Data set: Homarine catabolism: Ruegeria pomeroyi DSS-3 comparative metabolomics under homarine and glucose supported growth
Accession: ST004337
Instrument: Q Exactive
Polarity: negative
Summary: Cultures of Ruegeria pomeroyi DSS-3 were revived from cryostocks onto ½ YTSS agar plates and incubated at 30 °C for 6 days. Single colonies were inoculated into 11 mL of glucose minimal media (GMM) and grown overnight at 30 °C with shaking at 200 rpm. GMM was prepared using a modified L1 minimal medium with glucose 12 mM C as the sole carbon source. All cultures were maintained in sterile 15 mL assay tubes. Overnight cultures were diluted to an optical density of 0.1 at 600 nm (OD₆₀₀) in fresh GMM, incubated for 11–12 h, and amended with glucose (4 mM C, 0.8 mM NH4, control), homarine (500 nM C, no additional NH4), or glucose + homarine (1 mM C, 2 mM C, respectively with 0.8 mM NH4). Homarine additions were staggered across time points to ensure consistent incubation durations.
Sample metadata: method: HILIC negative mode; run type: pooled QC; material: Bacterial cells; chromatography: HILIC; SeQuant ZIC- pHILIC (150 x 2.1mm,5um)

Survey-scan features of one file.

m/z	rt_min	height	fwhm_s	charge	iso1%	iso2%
145.0509	14.01	2.3e5	2	-	-	-
92.0242	14.01	2.0e5	2	-	-	-
68.0129	14.01	1.8e5	2	-	-	-
82.0398	14.01	1.4e5	3	-	-	-
131.0352	14.01	1.3e5	3	-	-	-
110.0347	14.01	1.3e5	2	-	-	-
136.0505	14.01	1.2e5	4	-	-	-
65.0132	14.01	1.2e5	6	-	-	-
111.0551	14.01	1.1e5	1	-	-	-
124.0504	14.01	1.1e5	1	-	-	-
66.0085	14.01	9.7e4	2	-	-	-
163.0615	14.01	9.2e4	6	-	-	-
65.9972	14.01	8.5e4	4	-	-	-
133.0508	14.01	8.4e4	4	-	-	-
159.0666	14.01	7.3e4	3	-	-	-
121.0396	14.01	7.0e4	2	-	-	-
99.0188	14.01	6.6e4	3	-	-	-
129.0909	14.01	6.1e4	4	-	-	-
333.0285	14.01	6.5e4	6	-	-	-
197.8847	14.01	6.2e4	4	-	-	-
97.0098	14.01	2.2e5	1	-	-	-
148.0506	14.01	1.0e5	5	-	-	-
157.0510	14.01	9.8e4	4	-	-	-
107.0432	14.01	9.8e4	3	-	-	-
95.0238	14.01	9.2e4	2	-	-	-
128.0341	14.01	7.3e4	17	-	-	-
93.0083	14.01	6.3e4	3	-	-	-
122.0348	14.02	1.0e5	4	-	-	-
123.0552	14.02	9.4e4	25	-	-	-
88.0027	14.02	7.1e4	19	-	-	-
93.0333	14.03	1.2e5	65	-	-	-
87.0075	14.03	6.2e4	26	-	-	-
61.0006	14.03	3.1e5	16	-	-	-
61.9980	14.03	7.4e4	6	-	-	-
227.0306	14.03	7.2e4	1	-	-	-
134.9148	14.03	6.8e4	5	-	-	-
96.9094	14.04	3.4e5	5	-	-	-
82.0285	14.04	1.5e5	49	-	-	-
305.0687	14.04	1.3e5	8	-	-	-
68.0129	14.04	1.2e5	3	-	-	-
